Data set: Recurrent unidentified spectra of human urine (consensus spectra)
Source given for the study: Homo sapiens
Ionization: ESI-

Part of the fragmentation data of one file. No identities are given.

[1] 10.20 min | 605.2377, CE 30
145.061[68%]
156.045[6%]
284.104[6%]
302.114[100%]

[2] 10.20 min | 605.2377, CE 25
145.061[19%]
302.114[100%]

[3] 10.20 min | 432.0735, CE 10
386.067[97%]
387.070[4%]
432.073[100%]

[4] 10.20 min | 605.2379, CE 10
302.115[100%]
303.118[3%]

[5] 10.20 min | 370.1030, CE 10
113.024[3%]
302.115[95%]
324.097[98%]
325.100[3%]
370.103[100%]

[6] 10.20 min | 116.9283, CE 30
99.925[80%]
116.928[100%]

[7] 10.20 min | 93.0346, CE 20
65.039[1%]
93.034[100%]

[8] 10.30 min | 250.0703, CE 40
74.025[14%]
79.957[3%]
136.077[23%]
138.092[70%]
148.077[7%]
155.989[5%]
182.082[100%]
192.067[3%]

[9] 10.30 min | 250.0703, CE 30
74.025[5%]
136.077[3%]
138.092[20%]
182.082[100%]
192.067[5%]

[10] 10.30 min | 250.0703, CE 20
182.082[100%]
192.067[6%]

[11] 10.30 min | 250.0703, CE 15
182.082[100%]
192.067[7%]
250.070[11%]

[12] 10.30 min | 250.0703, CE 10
182.082[100%]
192.067[4%]
250.070[63%]

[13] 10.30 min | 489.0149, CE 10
233.012[34%]
234.015[2%]
489.014[100%]

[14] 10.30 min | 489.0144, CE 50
79.956[12%]
96.959[5%]
138.031[6%]
153.055[100%]
154.058[6%]
203.001[6%]
233.012[26%]

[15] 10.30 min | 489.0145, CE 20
233.012[100%]
234.015[6%]
489.014[6%]

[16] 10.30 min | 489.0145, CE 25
233.012[100%]
234.015[7%]

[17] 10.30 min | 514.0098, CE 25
233.012[16%]
258.007[100%]
259.010[7%]

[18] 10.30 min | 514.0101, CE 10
233.012[3%]
258.007[15%]
259.011[1%]
514.009[100%]

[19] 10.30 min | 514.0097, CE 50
79.956[11%]
80.964[4%]
134.060[4%]
153.055[21%]
176.034[11%]
178.050[100%]
179.053[7%]
233.012[9%]
258.007[57%]
259.010[4%]

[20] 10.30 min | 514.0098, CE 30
178.050[3%]
233.012[17%]
258.007[100%]
259.010[7%]

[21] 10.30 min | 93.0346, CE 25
65.039[3%]
93.034[100%]

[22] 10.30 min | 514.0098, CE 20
233.012[15%]
258.007[100%]
259.010[7%]
514.009[14%]

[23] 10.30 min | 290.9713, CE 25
153.055[13%]
203.001[4%]
233.012[100%]
234.016[7%]
274.040[5%]

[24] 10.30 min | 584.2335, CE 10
227.997[1%]
233.012[2%]
259.129[1%]
584.232[100%]

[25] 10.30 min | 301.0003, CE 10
233.012[100%]
234.016[7%]
301.000[8%]

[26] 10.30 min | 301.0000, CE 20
153.055[4%]
233.012[100%]
234.016[7%]

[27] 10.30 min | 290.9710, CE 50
79.957[15%]
96.959[6%]
107.049[3%]
120.021[4%]
123.044[3%]
138.031[17%]
153.055[100%]
154.058[6%]

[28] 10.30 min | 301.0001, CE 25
153.055[18%]
203.001[5%]
233.012[100%]
234.015[6%]

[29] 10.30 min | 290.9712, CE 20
233.012[100%]
234.016[7%]
244.047[4%]
274.040[9%]

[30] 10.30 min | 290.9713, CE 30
79.957[6%]
96.959[5%]
153.055[53%]
154.058[3%]
203.001[9%]
231.034[5%]
233.012[100%]
234.016[7%]
244.047[4%]
274.040[4%]

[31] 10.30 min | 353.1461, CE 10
179.057[1%]
295.140[1%]
353.146[100%]

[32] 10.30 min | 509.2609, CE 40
114.092[9%]
127.051[50%]
128.035[6%]
145.062[58%]
181.135[39%]
199.145[9%]
225.125[23%]
243.135[100%]
253.051[12%]
333.008[6%]
333.059[8%]

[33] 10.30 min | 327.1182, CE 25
113.024[3%]
127.051[3%]
145.062[4%]
197.130[6%]
211.988[6%]
215.140[5%]
241.120[26%]
256.051[5%]
259.130[100%]
281.985[4%]
309.077[24%]

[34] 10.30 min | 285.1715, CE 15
114.056[1%]
156.045[1%]
157.049[1%]
205.051[1%]
221.080[1%]
239.000[1%]
285.171[100%]

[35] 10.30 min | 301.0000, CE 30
79.956[7%]
96.959[5%]
138.970[3%]
153.055[67%]
154.058[4%]
198.991[4%]
203.001[9%]
233.012[100%]
234.015[8%]

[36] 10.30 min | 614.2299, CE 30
113.024[4%]
120.012[42%]
193.035[13%]
399.166[9%]
493.208[100%]

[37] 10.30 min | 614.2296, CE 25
120.012[26%]
193.035[3%]
399.166[8%]
493.208[100%]

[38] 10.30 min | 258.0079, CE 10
178.051[1%]
219.845[1%]
221.842[1%]
258.008[100%]

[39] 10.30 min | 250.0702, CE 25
138.092[8%]
182.082[100%]
192.067[6%]

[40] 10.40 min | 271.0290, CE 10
191.071[1%]
271.029[100%]

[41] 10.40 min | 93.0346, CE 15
92.928[1%]
93.035[100%]

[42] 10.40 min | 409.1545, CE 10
409.154[100%]

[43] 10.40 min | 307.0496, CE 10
216.930[2%]
227.092[2%]
263.866[1%]
307.049[100%]

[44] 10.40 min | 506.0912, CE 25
150.055[6%]
230.012[100%]
231.016[6%]
275.928[4%]
355.038[10%]
373.048[8%]

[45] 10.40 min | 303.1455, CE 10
285.135[1%]
303.145[100%]

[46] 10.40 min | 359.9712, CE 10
230.012[51%]
231.016[4%]
280.014[7%]
313.965[100%]
314.968[9%]
359.971[28%]

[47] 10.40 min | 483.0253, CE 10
88.988[1%]
403.068[1%]
415.120[1%]
483.024[100%]

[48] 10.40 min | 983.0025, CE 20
230.011[46%]
231.014[4%]
419.021[3%]
483.013[6%]
498.978[100%]
499.981[11%]
650.042[15%]
729.999[28%]
731.001[5%]

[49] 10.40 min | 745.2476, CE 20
353.146[100%]
369.083[6%]

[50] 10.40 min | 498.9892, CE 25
230.012[61%]
231.016[4%]
269.975[5%]
285.970[7%]
419.022[100%]
420.026[15%]

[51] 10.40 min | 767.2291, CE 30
113.024[3%]
375.127[100%]

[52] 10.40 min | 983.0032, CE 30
150.054[5%]
230.011[47%]
419.021[100%]
420.024[11%]
498.978[76%]
499.981[9%]

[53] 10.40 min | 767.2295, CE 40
113.025[4%]
141.017[31%]
185.043[38%]
193.051[3%]
233.103[4%]
277.129[4%]
375.128[100%]

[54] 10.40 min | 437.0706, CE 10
369.083[6%]
391.065[100%]
392.068[14%]
437.069[10%]

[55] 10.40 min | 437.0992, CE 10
391.065[5%]
437.098[100%]

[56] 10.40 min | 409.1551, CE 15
113.024[1%]
175.025[1%]
274.003[1%]
341.991[2%]
363.051[3%]
374.144[1%]
391.171[2%]
409.154[100%]

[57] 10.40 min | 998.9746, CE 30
230.010[9%]
434.993[8%]
506.100[100%]
507.103[18%]
536.932[9%]
586.057[5%]

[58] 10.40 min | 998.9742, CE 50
150.053[35%]
230.010[10%]
313.026[4%]
331.036[4%]
355.036[20%]
356.041[3%]
373.047[18%]
377.018[3%]
506.100[100%]
507.103[18%]

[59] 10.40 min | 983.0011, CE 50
150.053[67%]
206.011[35%]
230.010[35%]
269.973[100%]
270.977[5%]
285.968[7%]
287.984[11%]
337.048[14%]
339.064[39%]
355.059[11%]
357.075[12%]
419.021[81%]
420.024[9%]
490.128[14%]

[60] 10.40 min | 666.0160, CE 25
230.011[6%]
434.994[4%]
506.101[100%]
507.104[20%]
